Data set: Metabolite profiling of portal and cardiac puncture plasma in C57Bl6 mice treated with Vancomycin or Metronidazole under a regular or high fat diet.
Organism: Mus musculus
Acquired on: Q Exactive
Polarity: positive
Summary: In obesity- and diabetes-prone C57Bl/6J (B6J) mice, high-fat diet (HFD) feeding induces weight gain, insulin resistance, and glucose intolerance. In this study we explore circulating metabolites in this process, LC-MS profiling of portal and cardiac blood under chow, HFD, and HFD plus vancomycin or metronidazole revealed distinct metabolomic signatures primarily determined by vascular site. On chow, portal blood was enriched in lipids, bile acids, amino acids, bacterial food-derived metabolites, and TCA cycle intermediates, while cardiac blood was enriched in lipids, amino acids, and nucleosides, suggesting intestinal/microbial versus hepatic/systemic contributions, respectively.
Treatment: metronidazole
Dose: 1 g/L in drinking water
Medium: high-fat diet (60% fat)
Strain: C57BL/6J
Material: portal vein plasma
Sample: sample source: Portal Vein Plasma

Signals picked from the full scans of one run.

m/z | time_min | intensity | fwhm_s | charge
82.726 | 5.64 | 2.3e5 | 3 | -
610.421 | 5.64 | 1.8e5 | 9 | 1
130.158 | 5.64 | 9.2e5 | 2 | -
185.127 | 5.64 | 6.0e5 | 4 | 1
690.475 | 5.64 | 2.5e5 | 9 | 1
173.091 | 5.64 | 1.8e5 | 5 | -
760.613 | 5.65 | 1.9e5 | 4 | -
730.568 | 5.65 | 1.4e6 | 3 | 1
581.329 | 5.66 | 2.2e5 | 3 | -
677.241 | 5.66 | 2.6e5 | 6 | -
504.335 | 5.66 | 1.7e5 | 5 | 1
732.583 | 5.67 | 6.1e5 | 4 | 1
716.516 | 5.67 | 2.6e6 | 3 | 1
348.323 | 5.67 | 1.8e5 | 8 | -
81.016 | 5.68 | 2.4e6 | 2 | -
519.699 | 5.68 | 2.8e5 | 7 | -
80.024 | 5.68 | 1.1e6 | 13 | -
270.313 | 5.68 | 3.8e5 | 4 | 1
571.425 | 5.68 | 2.3e5 | 3 | 2
704.552 | 5.69 | 2.7e5 | 3 | 1
130.158 | 5.69 | 1.0e6 | 3 | -
702.537 | 5.69 | 3.6e5 | 3 | 1
520.034 | 5.70 | 2.2e5 | 7 | 3
496.216 | 5.70 | 2.1e5 | 9 | -
83.060 | 5.71 | 5.9e5 | 1 | -
122.096 | 5.71 | 3.6e5 | 65 | -
496.204 | 5.71 | 3.0e5 | 3 | -
81.017 | 5.72 | 2.2e6 | 1 | -
340.355 | 5.72 | 1.5e6 | 5 | 1
254.158 | 5.72 | 3.3e5 | 11 | -
661.455 | 5.72 | 2.0e5 | 9 | 2
262.178 | 5.73 | 3.4e5 | 7 | 1
553.722 | 5.73 | 1.8e5 | 8 | -
157.060 | 5.73 | 1.1e6 | 2 | -
468.438 | 5.73 | 4.4e5 | 3 | 1
374.339 | 5.73 | 3.6e5 | 5 | 1
81.017 | 5.74 | 2.2e6 | 2 | -
214.084 | 5.74 | 3.2e5 | 6 | -
621.298 | 5.74 | 2.0e5 | 3 | 1
361.271 | 5.74 | 3.7e5 | 4 | 1
500.352 | 5.74 | 2.0e5 | 8 | -
335.092 | 5.75 | 1.7e5 | 3 | -
130.158 | 5.75 | 1.7e6 | 4 | -
157.060 | 5.75 | 1.4e6 | 3 | 1
83.060 | 5.77 | 6.3e5 | 3 | -
368.422 | 5.78 | 2.3e6 | 3 | 1
712.488 | 5.78 | 1.8e5 | 7 | 2
312.324 | 5.78 | 3.5e5 | 6 | -
440.407 | 5.78 | 8.1e5 | 3 | 1
314.339 | 5.78 | 1.8e5 | 4 | 1
534.709 | 5.79 | 1.7e5 | 9 | -
346.308 | 5.80 | 1.5e6 | 4 | 1
516.191 | 5.80 | 7.7e5 | 5 | 1
112.050 | 5.80 | 4.4e5 | 4 | 1
258.107 | 5.80 | 3.9e5 | 5 | -
534.375 | 5.80 | 2.2e5 | 8 | -
615.175 | 5.80 | 2.0e5 | 3 | -
228.267 | 5.81 | 9.8e5 | 5 | -
593.438 | 5.81 | 2.3e5 | 4 | -
198.184 | 5.81 | 4.4e5 | 73 | -
173.091 | 5.81 | 4.2e5 | 5 | 1
166.071 | 5.82 | 1.1e6 | 1 | -
342.370 | 5.82 | 8.3e5 | 5 | 1
340.391 | 5.82 | 4.7e5 | 3 | 1
259.200 | 5.82 | 2.0e5 | 7 | 1
388.251 | 5.83 | 1.5e6 | 5 | 1
568.396 | 5.83 | 1.8e5 | 7 | 3
515.362 | 5.84 | 2.1e5 | 7 | -
372.240 | 5.84 | 1.8e5 | 4 | 1
166.071 | 5.84 | 2.2e6 | 3 | 1
358.225 | 5.84 | 1.9e5 | 3 | 1
188.053 | 5.85 | 2.0e5 | 4 | -
139.049 | 5.85 | 1.7e6 | 2 | 1
515.027 | 5.85 | 2.1e5 | 7 | -
603.289 | 5.85 | 2.0e5 | 3 | 1
102.127 | 5.86 | 7.5e5 | 34 | -
139.049 | 5.87 | 1.7e6 | 2 | 1
472.272 | 5.87 | 5.4e5 | 8 | 1
258.277 | 5.87 | 4.7e5 | 4 | 1
242.282 | 5.87 | 2.4e5 | 4 | 1
186.221 | 5.87 | 2.4e5 | 18 | -
300.287 | 5.88 | 4.7e5 | 3 | 1
312.360 | 5.88 | 4.5e5 | 4 | 1
203.051 | 5.88 | 1.9e5 | 7 | -
264.230 | 5.88 | 1.8e5 | 3 | 1
244.077 | 5.89 | 5.7e5 | 6 | 1
200.236 | 5.89 | 7.0e5 | 4 | 1
83.060 | 5.89 | 6.2e5 | 5 | -
169.075 | 5.89 | 3.3e5 | 3 | -
318.277 | 5.89 | 2.8e5 | 5 | 1
328.318 | 5.89 | 2.1e5 | 3 | 1
81.017 | 5.90 | 1.8e6 | 3 | -
212.117 | 5.90 | 8.9e5 | 3 | 1
302.303 | 5.90 | 2.6e5 | 3 | 1
314.339 | 5.90 | 1.7e5 | 7 | -
271.204 | 5.90 | 2.0e5 | 3 | 1
226.142 | 5.91 | 2.0e5 | 7 | -
348.323 | 5.91 | 6.1e5 | 6 | -
245.184 | 5.92 | 9.2e5 | 6 | 1
246.093 | 5.92 | 2.0e5 | 3 | -
570.116 | 5.93 | 1.5e6 | 3 | 1
323.194 | 5.93 | 2.3e5 | 3 | 1
560.324 | 5.93 | 1.7e5 | 6 | -
284.329 | 5.93 | 4.8e5 | 3 | 1
146.979 | 5.94 | 1.4e6 | 7 | -
230.246 | 5.94 | 7.5e5 | 3 | 1
216.031 | 5.95 | 1.8e6 | 4 | 1
331.037 | 5.95 | 4.1e5 | 5 | 1
529.702 | 5.95 | 2.0e5 | 7 | -
231.169 | 5.95 | 1.9e6 | 5 | 1
459.200 | 5.95 | 2.6e5 | 3 | 1
615.450 | 5.95 | 2.0e5 | 3 | 2
102.127 | 5.96 | 8.5e5 | 7 | -
81.017 | 5.97 | 1.5e6 | 2 | -
278.246 | 5.97 | 1.1e6 | 3 | 1
474.253 | 5.97 | 2.3e5 | 3 | 1
530.037 | 5.97 | 2.0e5 | 4 | -
339.204 | 5.98 | 5.4e5 | 3 | 1
172.205 | 5.98 | 2.6e5 | 3 | -
146.979 | 5.99 | 1.4e6 | 13 | -
83.060 | 5.99 | 5.4e5 | 18 | -
150.054 | 5.99 | 2.1e5 | 4 | -
314.303 | 5.99 | 2.4e5 | 3 | 1
218.047 | 6.00 | 1.9e6 | 4 | -
129.065 | 6.00 | 2.8e5 | 4 | -
460.237 | 6.00 | 2.4e5 | 3 | 1
87.055 | 6.00 | 2.6e5 | 28 | -
509.157 | 6.01 | 8.0e5 | 3 | 1
245.094 | 6.01 | 5.6e5 | 5 | -
219.050 | 6.01 | 1.7e5 | 4 | -
113.053 | 6.01 | 2.2e5 | 5 | -
231.115 | 6.02 | 7.0e5 | 64 | -
182.189 | 6.02 | 2.6e5 | 3 | 1
563.724 | 6.02 | 1.9e5 | 7 | 1
282.046 | 6.03 | 1.7e5 | 3 | -
218.156 | 6.03 | 4.3e5 | 6 | -
469.806 | 6.03 | 3.2e5 | 3 | -
630.164 | 6.03 | 1.9e5 | 2 | 1
163.132 | 6.04 | 6.8e5 | 71 | -
463.813 | 6.04 | 3.1e5 | 3 | 1
510.355 | 6.04 | 1.8e5 | 5 | -
353.219 | 6.04 | 1.6e6 | 3 | 1
81.017 | 6.04 | 1.3e6 | 3 | -
465.811 | 6.04 | 9.6e5 | 3 | 1
195.148 | 6.04 | 4.7e5 | 4 | -
186.221 | 6.04 | 3.9e5 | 4 | 1
202.215 | 6.04 | 6.3e5 | 3 | 1
773.154 | 6.04 | 2.8e5 | 3 | 1
79.018 | 6.04 | 1.7e5 | 4 | -
510.690 | 6.05 | 1.7e5 | 2 | -
425.037 | 6.06 | 3.3e5 | 3 | -
141.958 | 6.06 | 2.5e5 | 1 | -
139.020 | 6.06 | 2.0e5 | 2 | -
409.063 | 6.06 | 8.1e5 | 3 | -
102.127 | 6.07 | 1.0e6 | 6 | -
302.212 | 6.07 | 9.2e5 | 3 | 1
319.220 | 6.07 | 3.7e5 | 6 | 1
135.101 | 6.07 | 2.6e5 | 65 | -
544.378 | 6.07 | 2.0e5 | 6 | -
637.463 | 6.08 | 1.9e5 | 3 | 2
81.016 | 6.08 | 1.4e6 | 1 | -
228.267 | 6.09 | 1.4e6 | 3 | 1
250.078 | 6.09 | 8.1e5 | 6 | 1
144.981 | 6.10 | 2.3e6 | 17 | 1
432.277 | 6.10 | 1.4e6 | 5 | 1
202.052 | 6.10 | 4.5e5 | 5 | 1
143.153 | 6.10 | 2.8e5 | 67 | -
300.197 | 6.11 | 1.0e6 | 3 | 1
167.153 | 6.11 | 2.2e5 | 29 | -
182.984 | 6.11 | 6.5e5 | 7 | -
141.958 | 6.11 | 2.4e5 | 7 | -
437.233 | 6.11 | 1.8e5 | 3 | 1
131.162 | 6.12 | 9.7e5 | 2 | -
430.226 | 6.12 | 9.0e5 | 3 | 1
300.287 | 6.12 | 3.6e5 | 4 | 1
274.089 | 6.12 | 2.8e5 | 3 | 1
254.210 | 6.12 | 2.5e5 | 3 | 1
173.077 | 6.12 | 3.1e5 | 7 | -
477.167 | 6.12 | 2.7e5 | 3 | 1
628.323 | 6.13 | 2.9e5 | 4 | 1
173.106 | 6.14 | 1.7e6 | 3 | 1
228.096 | 6.14 | 1.6e6 | 3 | 1
124.086 | 6.14 | 4.6e5 | 28 | -
206.080 | 6.14 | 4.1e5 | 3 | 1
100.111 | 6.14 | 2.1e5 | 37 | -
199.062 | 6.14 | 2.0e5 | 1 | -
203.051 | 6.14 | 2.0e5 | 1 | -
136.075 | 6.14 | 3.1e5 | 3 | -
100.075 | 6.15 | 2.0e5 | 8 | -
101.070 | 6.15 | 4.8e5 | 18 | -
516.298 | 6.16 | 9.5e5 | 6 | 1
360.147 | 6.16 | 4.3e5 | 3 | -
171.185 | 6.16 | 4.3e5 | 39 | -
292.225 | 6.16 | 2.3e5 | 3 | 1
102.127 | 6.16 | 1.2e6 | 7 | 1
124.075 | 6.16 | 4.4e5 | 3 | -
132.076 | 6.16 | 8.0e5 | 2 | -
171.148 | 6.16 | 5.4e5 | 69 | 1
118.085 | 6.16 | 3.8e5 | 4 | -
139.122 | 6.16 | 3.4e5 | 34 | -
114.066 | 6.16 | 2.8e5 | 2 | -
162.075 | 6.16 | 2.4e5 | 4 | -
162.111 | 6.16 | 2.1e5 | 3 | -
208.116 | 6.16 | 1.7e5 | 1 | -
86.059 | 6.17 | 5.0e5 | 3 | -
127.038 | 6.17 | 1.7e5 | 4 | -
145.049 | 6.17 | 1.7e5 | 4 | -
126.021 | 6.18 | 1.4e6 | 1 | -
274.181 | 6.18 | 6.4e5 | 2 | 1
144.174 | 6.18 | 2.7e5 | 3 | 1
132.047 | 6.18 | 1.9e5 | 2 | -
578.398 | 6.18 | 1.7e5 | 1 | -
150.057 | 6.18 | 2.6e6 | 4 | 1
232.062 | 6.18 | 2.2e6 | 3 | -
255.078 | 6.18 | 1.2e6 | 3 | -
474.202 | 6.18 | 4.8e5 | 3 | -
286.153 | 6.18 | 3.5e5 | 2 | -
111.091 | 6.18 | 1.7e5 | 6 | -
343.121 | 6.19 | 1.0e6 | 3 | -
217.103 | 6.19 | 3.0e5 | 1 | -
354.135 | 6.20 | 6.9e5 | 5 | -
77.037 | 6.20 | 6.3e5 | 2 | -
91.053 | 6.20 | 5.4e5 | 1 | -
543.236 | 6.20 | 2.8e6 | 3 | 1
189.122 | 6.20 | 1.5e6 | 3 | -
546.161 | 6.21 | 1.5e6 | 2 | -
122.090 | 6.21 | 4.3e5 | 1 | -
118.064 | 6.22 | 2.1e6 | 2 | -
230.043 | 6.22 | 1.5e6 | 2 | -
144.080 | 6.22 | 1.2e6 | 4 | -
246.071 | 6.22 | 1.1e6 | 5 | -
123.060 | 6.22 | 6.3e5 | 1 | -
77.037 | 6.23 | 1.8e6 | 3 | -
188.021 | 6.23 | 7.8e5 | 3 | -
78.045 | 6.23 | 1.6e6 | 3 | -
639.985 | 6.23 | 1.6e6 | 3 | -
159.992 | 6.24 | 1.7e6 | 3 | -
208.042 | 6.24 | 1.6e6 | 1 | -
533.293 | 6.24 | 1.0e6 | 2 | -
160.051 | 6.24 | 7.1e5 | 4 | -
91.053 | 6.24 | 1.2e6 | 4 | -
131.060 | 6.24 | 6.2e5 | 4 | -
159.993 | 6.25 | 1.3e6 | 2 | -
107.048 | 6.25 | 7.2e5 | 4 | -
454.075 | 6.26 | 3.0e6 | 2 | -
127.018 | 6.27 | 1.4e6 | 4 | -
332.060 | 6.27 | 1.1e6 | 4 | -
773.069 | 6.28 | 1.0e6 | 3 | -
127.021 | 6.28 | 2.4e6 | 4 | -
628.072 | 6.28 | 8.3e5 | 2 | -
354.135 | 6.28 | 4.7e5 | 1 | -
523.045 | 6.29 | 1.4e6 | 3 | -
143.048 | 6.29 | 1.1e6 | 3 | -
466.327 | 6.29 | 4.1e5 | 2 | -
204.017 | 6.29 | 3.4e5 | 2 | -
108.011 | 6.29 | 2.5e6 | 4 | -
273.016 | 6.29 | 8.7e5 | 4 | -
333.124 | 6.29 | 5.9e5 | 3 | -
751.087 | 6.29 | 5.0e5 | 1 | -
398.030 | 6.30 | 2.0e6 | 4 | -
140.999 | 6.30 | 4.8e5 | 18 | -
83.060 | 6.30 | 4.6e5 | 17 | -
648.057 | 6.30 | 2.9e5 | 2 | -
525.041 | 6.30 | 2.3e5 | 2 | -
319.109 | 6.30 | 5.0e5 | 3 | -
145.169 | 6.30 | 3.4e5 | 18 | -
133.060 | 6.31 | 9.2e5 | 3 | -
146.979 | 6.31 | 5.7e5 | 9 | -
80.024 | 6.31 | 4.9e5 | 17 | -
400.026 | 6.31 | 2.6e5 | 1 | -
278.209 | 6.31 | 2.4e5 | 2 | -
331.121 | 6.31 | 1.9e5 | 1 | -
163.132 | 6.32 | 7.2e5 | 19 | -
286.272 | 6.32 | 5.3e5 | 3 | 1
143.153 | 6.32 | 3.6e5 | 5 | -
278.123 | 6.32 | 1.9e5 | 1 | -
587.282 | 6.32 | 3.8e5 | 4 | 1
341.081 | 6.32 | 2.6e5 | 2 | -
87.055 | 6.32 | 1.8e5 | 5 | -
230.063 | 6.32 | 1.8e5 | 4 | -
195.122 | 6.32 | 1.1e6 | 17 | -
169.985 | 6.32 | 9.2e5 | 3 | -
239.147 | 6.32 | 5.1e5 | 16 | -
139.122 | 6.32 | 4.4e5 | 11 | -
504.295 | 6.32 | 2.5e5 | 2 | -
189.029 | 6.32 | 2.2e5 | 2 | -
173.200 | 6.32 | 2.1e5 | 12 | -
123.091 | 6.32 | 1.9e5 | 6 | -
158.026 | 6.33 | 8.9e5 | 22 | -
199.041 | 6.33 | 2.6e5 | 2 | -
467.295 | 6.33 | 1.7e5 | 2 | -
130.158 | 6.34 | 7.1e5 | 8 | -
100.111 | 6.34 | 2.6e5 | 10 | -
141.958 | 6.34 | 2.3e5 | 5 | -
240.179 | 6.34 | 2.2e5 | 5 | -
256.174 | 6.34 | 2.1e5 | 5 | -
476.303 | 6.34 | 1.2e6 | 4 | 1
173.164 | 6.34 | 6.5e5 | 3 | -
141.065 | 6.34 | 5.4e5 | 3 | -
124.086 | 6.34 | 4.8e5 | 18 | -
257.094 | 6.34 | 4.1e5 | 3 | -
166.085 | 6.34 | 2.0e5 | 3 | -
132.101 | 6.35 | 4.4e5 | 3 | -
173.077 | 6.35 | 3.0e5 | 9 | -
196.153 | 6.35 | 2.3e5 | 3 | -
142.158 | 6.35 | 2.1e5 | 3 | -
100.075 | 6.35 | 2.0e5 | 5 | -
391.281 | 6.35 | 2.0e5 | 18 | -
438.295 | 6.35 | 4.6e5 | 3 | 1
122.096 | 6.35 | 3.2e5 | 16 | -
423.268 | 6.35 | 2.6e5 | 3 | -
130.060 | 6.35 | 1.7e5 | 6 | -
327.065 | 6.36 | 2.0e6 | 4 | 1
81.017 | 6.36 | 1.1e6 | 18 | -
182.984 | 6.36 | 4.9e5 | 10 | -
255.078 | 6.37 | 4.1e5 | 3 | -
217.103 | 6.37 | 2.9e5 | 7 | -
548.272 | 6.37 | 2.3e5 | 4 | -
151.096 | 6.37 | 5.3e5 | 18 | -
349.119 | 6.37 | 2.7e5 | 3 | -
275.169 | 6.37 | 1.8e5 | 4 | -
481.259 | 6.37 | 2.1e5 | 3 | -
565.279 | 6.39 | 4.7e5 | 5 | -
607.140 | 6.39 | 2.0e5 | 2 | -
281.111 | 6.39 | 1.3e6 | 3 | 1
560.324 | 6.39 | 1.2e6 | 5 | 1
220.062 | 6.39 | 2.4e5 | 4 | -
615.131 | 6.39 | 2.3e5 | 2 | 2
504.304 | 6.40 | 5.4e5 | 3 | -
524.272 | 6.40 | 4.7e5 | 2 | 1
296.093 | 6.40 | 2.9e5 | 2 | -
121.087 | 6.40 | 2.4e5 | 5 | -
226.052 | 6.40 | 2.9e6 | 4 | 1
425.078 | 6.40 | 1.9e6 | 4 | 1
121.064 | 6.40 | 1.6e6 | 3 | 1
138.091 | 6.40 | 8.5e5 | 4 | 1
103.053 | 6.40 | 2.6e5 | 4 | -
627.124 | 6.40 | 1.9e5 | 4 | -
167.015 | 6.41 | 3.0e5 | 5 | -
203.052 | 6.41 | 7.8e5 | 5 | -
626.122 | 6.42 | 5.9e5 | 4 | -
193.096 | 6.42 | 4.8e5 | 3 | -
480.306 | 6.42 | 3.0e6 | 3 | 1
246.015 | 6.42 | 9.6e5 | 6 | 1
244.225 | 6.42 | 3.0e5 | 3 | -
427.074 | 6.42 | 2.1e5 | 4 | -
204.056 | 6.43 | 1.1e6 | 5 | -
205.096 | 6.43 | 3.2e5 | 3 | -
512.464 | 6.43 | 2.2e5 | 3 | 1
468.306 | 6.43 | 2.1e5 | 3 | -
316.209 | 6.43 | 1.9e5 | 2 | -
308.192 | 6.43 | 1.8e5 | 3 | -
264.050 | 6.44 | 5.2e5 | 3 | -
272.231 | 6.44 | 2.2e5 | 3 | -
447.060 | 6.44 | 1.7e5 | 5 | -
315.135 | 6.45 | 9.7e5 | 3 | 1
500.272 | 6.45 | 4.7e5 | 3 | -
102.127 | 6.46 | 1.6e6 | 9 | -
277.174 | 6.46 | 4.4e5 | 3 | -
385.376 | 6.46 | 3.2e5 | 3 | 1
116.106 | 6.46 | 2.3e5 | 4 | -
104.061 | 6.46 | 2.0e5 | 1 | -
443.294 | 6.46 | 1.5e6 | 3 | 1
441.279 | 6.46 | 4.3e5 | 3 | 1
476.272 | 6.47 | 8.1e5 | 3 | 1
762.459 | 6.47 | 5.1e5 | 2 | 1
468.342 | 6.47 | 1.7e5 | 3 | -
120.080 | 6.47 | 1.3e6 | 3 | 1
617.349 | 6.47 | 4.1e5 | 3 | 1
77.293 | 6.47 | 2.8e5 | 3 | -
639.331 | 6.48 | 5.4e5 | 3 | 1
661.312 | 6.48 | 1.8e5 | 2 | -
353.142 | 6.49 | 8.0e5 | 4 | 1
312.186 | 6.49 | 2.3e5 | 4 | -
171.148 | 6.49 | 7.0e5 | 16 | 1
156.137 | 6.49 | 2.7e5 | 4 | -
450.285 | 6.50 | 3.8e5 | 5 | -
90.275 | 6.50 | 2.0e5 | 3 | -
409.288 | 6.50 | 1.7e6 | 6 | 1
204.058 | 6.50 | 2.8e5 | 5 | -
264.193 | 6.50 | 2.1e5 | 3 | 1
126.054 | 6.50 | 1.9e5 | 6 | -
373.123 | 6.50 | 2.9e5 | 4 | -
449.281 | 6.51 | 1.7e6 | 5 | -
394.182 | 6.51 | 7.3e5 | 6 | -
171.185 | 6.51 | 5.3e5 | 18 | -
198.184 | 6.51 | 5.1e5 | 19 | -
128.106 | 6.51 | 4.3e5 | 5 | -
100.111 | 6.51 | 8.2e5 | 4 | -
114.065 | 6.51 | 8.1e5 | 1 | -
214.154 | 6.51 | 4.6e5 | 5 | 2
156.101 | 6.51 | 4.1e5 | 5 | 1
106.823 | 6.51 | 3.2e5 | 6 | -
167.153 | 6.51 | 3.1e5 | 17 | 1
396.179 | 6.51 | 2.5e5 | 6 | -
272.206 | 6.52 | 6.8e5 | 5 | 1
90.976 | 6.52 | 4.5e5 | 8 | -
218.047 | 6.52 | 2.6e5 | 4 | -
146.153 | 6.52 | 3.8e5 | 3 | -
365.113 | 6.52 | 2.2e5 | 3 | -
